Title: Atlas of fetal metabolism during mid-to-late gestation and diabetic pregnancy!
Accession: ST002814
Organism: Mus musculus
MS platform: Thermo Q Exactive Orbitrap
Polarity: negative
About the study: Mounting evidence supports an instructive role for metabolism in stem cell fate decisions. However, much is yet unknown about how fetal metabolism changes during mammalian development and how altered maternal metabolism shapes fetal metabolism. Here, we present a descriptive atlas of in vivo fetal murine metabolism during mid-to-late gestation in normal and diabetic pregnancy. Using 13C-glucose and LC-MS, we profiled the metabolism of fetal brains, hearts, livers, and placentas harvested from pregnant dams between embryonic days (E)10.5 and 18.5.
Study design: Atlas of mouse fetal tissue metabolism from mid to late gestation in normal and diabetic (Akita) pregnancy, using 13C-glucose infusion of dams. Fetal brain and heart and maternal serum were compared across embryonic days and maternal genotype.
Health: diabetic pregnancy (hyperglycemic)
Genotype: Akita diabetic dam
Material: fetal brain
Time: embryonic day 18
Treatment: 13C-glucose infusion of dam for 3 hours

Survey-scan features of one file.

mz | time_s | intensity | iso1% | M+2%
182.9346 | 330 | 1.4e5 | - | -
182.8962 | 330 | 1.2e5 | - | -
146.0807 | 330 | 1.1e5 | - | -
265.0086 | 330 | 9.0e4 | - | -
443.0451 | 330 | 7.8e4 | - | -
199.0176 | 330 | 6.5e4 | - | -
190.9478 | 330 | 5.9e4 | - | -
184.9342 | 330 | 4.5e4 | - | -
254.9942 | 330 | 3.8e4 | - | -
148.0614 | 330 | 3.3e4 | - | -
239.0165 | 330 | 3.1e4 | - | -
110.0344 | 330 | 2.9e4 | - | -
129.0119 | 330 | 2.5e4 | - | -
379.0997 | 330 | 2.3e4 | - | -
378.0616 | 330 | 2.1e4 | - | -
109.0391 | 330 | 1.2e4 | - | -
171.0649 | 333 | 1.9e5 | 10 | -
420.1262 | 333 | 9.9e4 | 15 | -
199.1138 | 333 | 8.3e4 | - | -
391.0316 | 333 | 6.9e4 | - | -
116.0558 | 333 | 6.7e4 | - | -
129.0014 | 333 | 5.0e4 | - | -
184.9313 | 333 | 4.9e4 | - | -
413.0451 | 333 | 4.1e4 | - | -
128.9787 | 333 | 3.6e4 | - | -
277.0238 | 333 | 3.4e4 | - | -
199.0596 | 333 | 3.4e4 | - | -
116.0736 | 333 | 3.3e4 | - | -
261.0050 | 333 | 3.0e4 | - | -
436.1033 | 333 | 2.4e4 | - | -
286.9905 | 333 | 2.3e4 | - | -
116.0771 | 333 | 2.3e4 | - | -
433.1924 | 333 | 2.1e4 | - | -
359.0745 | 333 | 2.1e4 | - | -
495.0367 | 333 | 1.8e4 | - | -
293.9963 | 336 | 1.4e5 | - | -
191.0464 | 336 | 1.0e5 | - | -
388.0801 | 336 | 6.1e4 | - | -
517.1418 | 336 | 5.6e4 | - | -
261.0113 | 336 | 5.3e4 | - | -
411.0296 | 336 | 2.8e4 | - | -
395.0343 | 336 | 2.8e4 | - | -
191.0074 | 336 | 2.7e4 | - | -
264.0594 | 336 | 2.7e4 | - | -
465.0874 | 336 | 2.6e4 | - | -
217.0147 | 336 | 2.4e4 | - | -
324.9919 | 336 | 2.3e4 | - | -
171.0399 | 336 | 2.0e4 | - | -
432.1055 | 336 | 1.9e4 | - | -
226.9529 | 336 | 1.8e4 | - | -
173.0553 | 339 | 1.8e5 | 11 | -
433.1213 | 339 | 1.6e5 | 14 | -
116.0836 | 339 | 8.2e4 | - | -
191.0093 | 339 | 7.3e4 | - | -
191.0112 | 339 | 6.2e4 | - | -
371.9732 | 339 | 5.9e4 | - | -
435.0877 | 339 | 5.9e4 | - | -
129.0334 | 339 | 5.4e4 | - | -
236.0589 | 339 | 5.1e4 | - | -
190.9930 | 339 | 4.7e4 | - | -
116.0659 | 339 | 3.9e4 | - | -
187.0959 | 339 | 3.3e4 | - | -
94.9893 | 339 | 2.8e4 | - | -
191.0538 | 339 | 2.7e4 | - | -
129.0035 | 339 | 2.6e4 | - | -
326.9829 | 339 | 2.3e4 | - | -
295.9929 | 339 | 2.2e4 | - | -
116.0866 | 339 | 2.1e4 | - | -
129.9988 | 339 | 1.6e4 | - | -
152.9943 | 342 | 1.9e5 | - | -
343.0520 | 342 | 1.3e5 | - | -
116.9270 | 342 | 8.6e4 | - | -
194.9044 | 342 | 7.5e4 | - | -
191.0872 | 342 | 7.2e4 | - | -
116.1031 | 342 | 5.1e4 | - | -
116.0366 | 342 | 4.5e4 | - | -
213.0004 | 342 | 4.0e4 | - | -
376.1170 | 342 | 3.5e4 | - | -
265.0433 | 342 | 3.5e4 | - | -
250.0713 | 342 | 3.3e4 | - | -
450.9465 | 342 | 2.0e4 | - | -
395.0943 | 342 | 2.0e4 | - | -
125.0341 | 342 | 1.8e4 | - | -
279.0976 | 342 | 1.7e4 | - | -
317.0979 | 345 | 1.5e5 | 14 | -
183.0273 | 345 | 1.3e5 | - | -
233.0769 | 345 | 1.2e5 | - | -
182.9736 | 345 | 7.9e4 | - | -
143.0447 | 345 | 5.9e4 | - | -
364.9836 | 345 | 4.2e4 | - | -
362.1129 | 345 | 2.6e4 | - | -
151.0447 | 345 | 2.5e4 | - | -
152.0217 | 345 | 2.5e4 | - | -
402.1060 | 345 | 2.3e4 | - | -
480.1382 | 345 | 2.1e4 | - | -
239.5658 | 345 | 2.0e4 | - | -
412.1079 | 345 | 1.8e4 | - | -
206.0455 | 349 | 9.6e4 | - | -
165.0754 | 349 | 9.6e4 | - | -
250.0357 | 349 | 7.9e4 | - | -
784.1472 | 349 | 6.5e4 | 37 | -
391.5700 | 349 | 3.3e4 | - | -
298.9125 | 349 | 3.1e4 | - | -
192.0866 | 349 | 3.1e4 | - | -
134.9715 | 349 | 3.0e4 | - | -
371.0818 | 349 | 2.4e4 | - | -
214.0208 | 349 | 2.3e4 | - | -
210.9850 | 349 | 2.1e4 | - | -
325.0413 | 349 | 2.1e4 | - | -
330.0503 | 349 | 2.0e4 | - | -
166.9560 | 349 | 1.9e4 | - | -
455.0958 | 349 | 1.9e4 | - | -
345.0216 | 349 | 1.8e4 | - | -
220.9353 | 349 | 1.8e4 | - | -
140.9766 | 349 | 1.8e4 | - | -
308.0981 | 349 | 1.7e4 | - | -
168.0765 | 352 | 9.6e4 | - | -
365.0348 | 352 | 7.0e4 | - | -
114.0407 | 352 | 5.1e4 | - | -
175.0713 | 352 | 4.9e4 | - | -
377.1409 | 352 | 2.8e4 | - | -
194.9389 | 352 | 2.1e4 | - | -
151.0039 | 352 | 1.9e4 | - | -
156.9420 | 352 | 1.4e4 | - | -
116.0781 | 352 | 1.3e4 | - | -
105.0178 | 355 | 1.1e5 | - | -
236.0039 | 355 | 7.3e4 | - | -
232.0639 | 355 | 4.2e4 | - | -
140.9848 | 355 | 3.8e4 | - | -
171.0762 | 355 | 3.4e4 | - | -
302.1347 | 355 | 3.1e4 | - | -
154.0470 | 355 | 2.3e4 | - | -
96.9833 | 355 | 2.2e4 | - | -
288.0205 | 355 | 2.1e4 | - | -
172.0452 | 355 | 1.9e4 | - | -
313.0031 | 355 | 1.8e4 | - | -
296.0726 | 355 | 1.8e4 | - | -
370.9536 | 355 | 1.6e4 | - | -
250.9855 | 355 | 1.5e4 | - | -
243.0864 | 355 | 1.4e4 | - | -
423.0882 | 355 | 1.2e4 | - | -
187.1074 | 358 | 8.2e4 | - | -
254.0328 | 358 | 5.8e4 | - | -
336.8974 | 358 | 5.8e4 | - | -
225.0541 | 358 | 4.7e4 | - | -
191.0900 | 358 | 4.1e4 | - | -
117.0646 | 358 | 4.0e4 | - | -
173.9563 | 358 | 3.5e4 | - | -
177.0393 | 358 | 3.5e4 | - | -
402.0920 | 358 | 3.0e4 | - | -
116.0160 | 358 | 2.8e4 | - | -
333.9716 | 358 | 2.8e4 | - | -
317.1107 | 358 | 2.6e4 | - | -
308.0118 | 358 | 2.3e4 | - | -
461.9756 | 358 | 1.9e4 | - | -
369.1090 | 358 | 1.7e4 | - | -
197.9565 | 358 | 1.7e4 | - | -
227.0915 | 358 | 1.6e4 | - | -
132.9656 | 358 | 1.4e4 | - | -
118.0680 | 358 | 1.2e4 | - | -
300.0385 | 361 | 1.8e5 | 10 | -
116.9270 | 361 | 1.1e5 | - | -
131.0447 | 361 | 1.1e5 | - | -
242.0401 | 361 | 9.4e4 | - | -
194.9046 | 361 | 8.7e4 | - | -
413.1350 | 361 | 7.2e4 | - | -
594.2084 | 361 | 7.0e4 | - | -
160.0059 | 361 | 6.5e4 | - | -
222.0430 | 361 | 6.1e4 | - | -
370.0437 | 361 | 5.1e4 | - | -
180.0914 | 361 | 4.9e4 | - | -
218.0212 | 361 | 4.8e4 | - | -
178.0165 | 361 | 4.6e4 | - | -
390.9801 | 361 | 4.5e4 | - | -
212.0221 | 361 | 4.3e4 | - | -
232.9235 | 361 | 4.3e4 | - | -
205.0815 | 361 | 3.8e4 | - | -
235.9526 | 361 | 3.7e4 | - | -
305.0617 | 361 | 3.4e4 | - | -
128.0087 | 361 | 3.3e4 | - | -
406.9010 | 361 | 3.1e4 | - | -
421.0767 | 361 | 2.6e4 | - | -
174.9533 | 361 | 2.6e4 | - | -
343.0623 | 361 | 2.5e4 | - | -
253.0304 | 361 | 2.4e4 | - | -
138.0214 | 361 | 2.4e4 | - | -
362.9683 | 361 | 2.4e4 | - | -
602.2403 | 361 | 2.3e4 | - | -
257.9237 | 361 | 2.1e4 | - | -
258.0141 | 361 | 2.1e4 | - | -
394.0739 | 361 | 2.0e4 | - | -
335.9009 | 361 | 1.8e4 | - | -
310.1287 | 361 | 1.7e4 | - | -
208.9335 | 361 | 1.6e4 | - | -
179.0338 | 361 | 1.5e4 | - | -
125.0593 | 361 | 1.3e4 | - | -
88.0389 | 364 | 1.0e5 | - | -
399.0953 | 364 | 9.8e4 | - | -
270.0645 | 364 | 9.6e4 | - | -
405.1030 | 364 | 9.3e4 | - | -
282.0835 | 364 | 8.8e4 | - | -
226.0379 | 364 | 8.8e4 | - | -
361.1395 | 364 | 7.8e4 | - | -
352.0332 | 364 | 6.6e4 | - | -
114.0673 | 364 | 5.9e4 | - | -
333.0112 | 364 | 4.9e4 | - | -
216.0863 | 364 | 4.5e4 | - | -
429.1498 | 364 | 4.4e4 | - | -
586.1766 | 364 | 4.2e4 | - | -
332.1341 | 364 | 4.2e4 | - | -
371.1084 | 364 | 3.7e4 | - | -
163.0387 | 364 | 3.6e4 | - | -
145.0603 | 364 | 3.3e4 | - | -
392.0581 | 364 | 2.7e4 | - | -
246.1086 | 364 | 2.7e4 | - | -
255.0341 | 364 | 2.7e4 | - | -
432.0077 | 364 | 2.6e4 | - | -
305.0102 | 364 | 2.6e4 | - | -
217.1179 | 364 | 2.4e4 | - | -
351.9820 | 364 | 2.4e4 | - | -
411.0881 | 364 | 2.4e4 | - | -
174.0760 | 364 | 2.0e4 | - | -
230.9852 | 364 | 1.8e4 | - | -
276.0537 | 364 | 1.7e4 | - | -
240.0535 | 364 | 1.7e4 | - | -
166.0166 | 364 | 1.6e4 | - | -
138.9860 | 364 | 1.6e4 | - | -
166.0603 | 364 | 1.5e4 | - | -
86.0233 | 364 | 1.3e4 | - | -
354.0819 | 367 | 1.3e5 | 15 | -
252.1080 | 367 | 1.2e5 | - | -
348.0859 | 367 | 9.4e4 | - | -
159.0761 | 367 | 5.9e4 | - | -
135.0224 | 367 | 3.1e4 | - | -
220.0816 | 367 | 2.4e4 | - | -
144.0651 | 367 | 2.3e4 | - | -
377.1552 | 367 | 2.1e4 | - | -
137.9852 | 367 | 1.9e4 | - | -
244.1181 | 367 | 1.6e4 | - | -
180.0719 | 367 | 1.5e4 | - | -
132.0288 | 370 | 1.6e5 | - | -
308.9942 | 370 | 1.4e5 | - | -
334.9904 | 370 | 1.2e5 | - | -
239.0027 | 370 | 1.0e5 | - | -
295.0832 | 370 | 9.2e4 | - | -
141.0654 | 370 | 8.6e4 | - | -
316.9798 | 370 | 8.2e4 | - | -
229.0471 | 370 | 7.7e4 | - | -
369.0975 | 370 | 6.7e4 | - | -
522.2438 | 370 | 6.5e4 | - | -
544.2260 | 370 | 6.0e4 | - | -
167.0119 | 370 | 4.6e4 | - | -
552.2578 | 370 | 3.9e4 | - | -
520.2640 | 370 | 3.1e4 | - | -
114.0182 | 370 | 3.1e4 | - | -
333.9941 | 370 | 2.9e4 | - | -
238.0062 | 370 | 2.7e4 | - | -
304.0793 | 370 | 2.4e4 | - | -
175.0600 | 370 | 2.3e4 | - | -
135.0357 | 370 | 2.3e4 | - | -
236.0231 | 370 | 2.2e4 | - | -
330.0660 | 370 | 1.9e4 | - | -
135.0501 | 370 | 1.9e4 | - | -
329.1233 | 370 | 1.7e4 | - | -
164.0373 | 374 | 1.8e5 | - | -
139.0418 | 374 | 1.8e5 | - | -
138.0384 | 374 | 1.6e5 | - | -
309.0454 | 374 | 8.2e4 | - | -
363.1526 | 374 | 7.2e4 | - | -
339.1912 | 374 | 6.0e4 | - | -
326.0718 | 374 | 5.3e4 | - | -
356.0647 | 374 | 4.5e4 | - | -
338.0027 | 374 | 3.5e4 | - | -
120.0651 | 374 | 3.3e4 | - | -
290.0872 | 374 | 3.3e4 | - | -
502.2752 | 374 | 2.8e4 | - | -
283.0674 | 374 | 2.8e4 | - | -
204.0867 | 374 | 2.5e4 | - | -
378.1043 | 374 | 2.5e4 | - | -
361.1240 | 374 | 2.4e4 | - | -
331.0696 | 374 | 2.3e4 | - | -
162.0393 | 374 | 1.6e4 | - | -
411.1396 | 374 | 1.3e4 | - | -
220.1179 | 377 | 1.3e5 | - | -
158.1172 | 377 | 9.0e4 | - | -
135.0119 | 377 | 7.0e4 | - | -
99.0437 | 377 | 6.8e4 | - | -
252.0650 | 377 | 6.3e4 | - | -
245.1133 | 377 | 6.0e4 | - | -
134.9868 | 377 | 5.8e4 | - | -
327.1583 | 377 | 5.2e4 | - | -
262.1288 | 377 | 4.0e4 | - | -
160.0964 | 377 | 3.3e4 | - | -
203.1027 | 377 | 2.6e4 | - | -
159.0397 | 377 | 2.5e4 | - | -
135.0175 | 377 | 2.4e4 | - | -
144.1016 | 377 | 2.3e4 | - | -
279.0519 | 377 | 2.2e4 | - | -
193.0706 | 377 | 2.0e4 | - | -
160.0601 | 377 | 1.9e4 | - | -
232.0929 | 377 | 1.8e4 | - | -
326.0612 | 377 | 1.6e4 | - | -
356.1187 | 377 | 1.6e4 | - | -
160.0236 | 377 | 1.5e4 | - | -
116.9270 | 380 | 1.2e5 | - | -
141.0154 | 380 | 8.1e4 | - | -
194.9046 | 380 | 8.0e4 | - | -
360.1291 | 380 | 7.2e4 | - | -
365.1189 | 380 | 4.9e4 | - | -
185.0054 | 380 | 4.7e4 | - | -
347.0572 | 380 | 3.8e4 | - | -
345.1026 | 380 | 3.6e4 | - | -
347.1085 | 380 | 3.4e4 | - | -
105.9344 | 380 | 3.3e4 | - | -
362.1014 | 380 | 3.2e4 | - | -
182.9762 | 380 | 2.6e4 | - | -
236.0765 | 380 | 2.5e4 | - | -
206.1019 | 380 | 2.4e4 | - | -
224.9980 | 380 | 1.9e4 | - | -
200.0019 | 380 | 1.5e4 | - | -
129.0228 | 380 | 1.3e4 | - | -
383.1126 | 383 | 1.1e5 | 18 | -
182.8975 | 383 | 1.1e5 | - | -
353.1555 | 383 | 5.0e4 | - | -
211.0382 | 383 | 4.4e4 | - | -
195.0737 | 383 | 3.1e4 | - | -
347.0244 | 383 | 3.1e4 | - | -
175.0236 | 383 | 2.3e4 | - | -
479.0773 | 383 | 2.2e4 | - | -
360.0098 | 383 | 1.7e4 | - | -
210.0794 | 383 | 1.6e4 | - | -
195.0499 | 383 | 1.5e4 | - | -
133.0128 | 387 | 2.0e5 | - | -
323.0780 | 387 | 1.5e5 | 22 | 13
103.0022 | 387 | 1.1e5 | - | -
283.0290 | 387 | 7.3e4 | - | -
361.0059 | 387 | 7.3e4 | - | -
367.1040 | 387 | 6.8e4 | - | -
242.0507 | 387 | 5.4e4 | - | -
355.0507 | 387 | 5.2e4 | - | -
152.9943 | 387 | 4.7e4 | - | -
341.0365 | 387 | 4.1e4 | - | -
325.0400 | 387 | 3.8e4 | - | -
322.0814 | 387 | 3.6e4 | - | -
353.0715 | 387 | 3.1e4 | - | -
403.0269 | 387 | 3.0e4 | - | -
349.1604 | 387 | 2.9e4 | - | -
173.0806 | 387 | 2.6e4 | - | -
318.1024 | 387 | 2.4e4 | - | -
182.0648 | 387 | 2.3e4 | - | -
253.0920 | 387 | 2.1e4 | - | -
382.0614 | 387 | 2.1e4 | - | -
185.0750 | 387 | 2.0e4 | - | -
366.1077 | 387 | 1.9e4 | - | -
326.0880 | 387 | 1.6e4 | - | -
131.0699 | 387 | 1.3e4 | - | -
125.0230 | 387 | 1.1e4 | - | -
303.0573 | 389 | 1.8e5 | - | -
357.0313 | 389 | 6.3e4 | - | -
437.0687 | 389 | 6.3e4 | - | -
267.0244 | 389 | 6.1e4 | - | -
135.0695 | 389 | 5.5e4 | - | -
153.0154 | 389 | 5.4e4 | - | -
122.9660 | 389 | 5.1e4 | - | -
154.0163 | 389 | 5.0e4 | - | -
227.1024 | 389 | 4.3e4 | - | -
168.0170 | 389 | 4.3e4 | - | -
455.0793 | 389 | 3.8e4 | - | -
347.0835 | 389 | 3.4e4 | - | -
156.9418 | 389 | 2.4e4 | - | -
178.0707 | 389 | 2.3e4 | - | -
188.9381 | 389 | 2.3e4 | - | -
390.1421 | 389 | 2.1e4 | - | -
161.0555 | 389 | 2.1e4 | - | -
419.0076 | 389 | 1.9e4 | - | -
282.0327 | 389 | 1.8e4 | - | -
129.0570 | 389 | 1.7e4 | - | -
156.1015 | 389 | 1.7e4 | - | -
238.0495 | 389 | 1.7e4 | - | -
340.9849 | 389 | 1.6e4 | - | -
166.1101 | 389 | 1.6e4 | - | -
307.0661 | 393 | 1.4e5 | - | -
282.1185 | 393 | 4.9e4 | - | -
413.0700 | 393 | 4.8e4 | - | -
165.0327 | 393 | 4.4e4 | - | -
194.9388 | 393 | 1.8e4 | - | -
374.0579 | 393 | 1.6e4 | - | -
328.9240 | 393 | 1.6e4 | - | -
258.9814 | 396 | 2.0e5 | 17 | 99
205.0364 | 396 | 1.5e5 | - | -
411.0811 | 396 | 1.2e5 | - | -
182.9872 | 396 | 1.0e5 | - | -
377.0574 | 396 | 7.7e4 | - | -
257.0770 | 396 | 5.8e4 | - | -
203.0523 | 396 | 5.6e4 | - | -
252.9346 | 396 | 5.1e4 | - | -
317.1078 | 396 | 3.7e4 | - | -
333.0679 | 396 | 3.4e4 | - | -
125.0341 | 396 | 2.2e4 | - | -
80.9153 | 399 | 2.0e5 | - | -
